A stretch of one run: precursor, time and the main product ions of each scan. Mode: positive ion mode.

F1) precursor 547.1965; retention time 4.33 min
mzs: [233.075,261.108,337.102,338.108,454.276,471.231]
intensities: [13,6,100,16,5,4]

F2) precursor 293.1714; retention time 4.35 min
mzs: [109.099,123.088,133.094,148.061,151.120,157.132,161.102,163.146,165.095,191.123,217.124,235.119,260.028,275.196]
intensities: [48,56,51,56,47,52,100,48,54,58,48,82,49,52]

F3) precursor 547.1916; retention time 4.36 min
mzs: [233.078,234.079,261.107,337.106,338.111,545.285]
intensities: [14,5,5,100,14,7]

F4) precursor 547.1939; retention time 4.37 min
mzs: [193.110,233.076,261.098,279.140,293.025,307.154,307.181,337.027,337.102,338.106,365.129,417.183,545.310]
intensities: [5,18,4,6,4,4,4,6,100,27,4,4,5]

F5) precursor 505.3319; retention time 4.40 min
mzs: [125.097,145.101,211.135,257.166,258.194,261.112,262.118,265.025,267.160,296.113,359.195,503.205,503.287,505.334]
intensities: [5,5,6,5,5,7,5,6,7,6,6,5,10,100]

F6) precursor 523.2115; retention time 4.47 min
mzs: [95.053,117.072,143.082,155.143,261.104,283.081,365.662,403.136,403.177,463.190,464.193,521.229,521.318,523.217]
intensities: [6,5,6,4,6,6,5,5,6,26,5,7,14,100]

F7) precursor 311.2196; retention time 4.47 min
mzs: [97.066,116.012,118.032,138.074,138.091,166.956,179.149,193.159,195.140,223.016,254.062,293.206,295.194,311.217]
intensities: [32,52,43,37,45,100,25,31,24,55,31,48,33,55]

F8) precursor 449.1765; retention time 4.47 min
mzs: [105.034,177.048,209.153,233.074,237.149,241.137,247.095,261.090,261.119,337.101,422.159,447.237,447.272,449.176]
intensities: [4,5,5,6,4,4,4,6,4,4,4,12,12,100]

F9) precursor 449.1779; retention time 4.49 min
mzs: [203.133,227.128,233.082,239.127,245.135,246.147,257.148,259.155,261.103,333.088,447.181,447.232,447.278,449.179]
intensities: [3,3,3,3,7,4,3,11,3,10,3,6,4,100]

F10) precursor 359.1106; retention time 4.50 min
mzs: [105.030,123.082,149.059,150.063,163.044,163.075,163.113,179.110,213.132,240.199,240.231,241.238,269.153,293.223]
intensities: [12,7,48,18,15,42,7,6,8,18,100,11,8,6]

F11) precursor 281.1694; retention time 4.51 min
mzs: [95.073,107.087,155.093,167.177,211.082,224.092,224.137,225.095,235.169,239.100,263.207,265.247,279.154,281.171]
intensities: [13,17,13,13,13,19,16,17,25,16,12,14,23,100]

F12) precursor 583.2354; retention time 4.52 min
mzs: [143.060,155.093,157.097,183.119,201.123,261.107,267.163,337.095,403.161,463.189,523.217,581.243,581.354,583.236]
intensities: [7,8,10,8,10,8,9,8,9,22,27,7,12,100]

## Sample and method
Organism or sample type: Homo sapiens
Mass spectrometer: maXis
Extract: 80% methanol
Method: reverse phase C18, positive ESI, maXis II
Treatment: decomposition of donor body outdoors
Clinical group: deceased
Material: skin swab
Study: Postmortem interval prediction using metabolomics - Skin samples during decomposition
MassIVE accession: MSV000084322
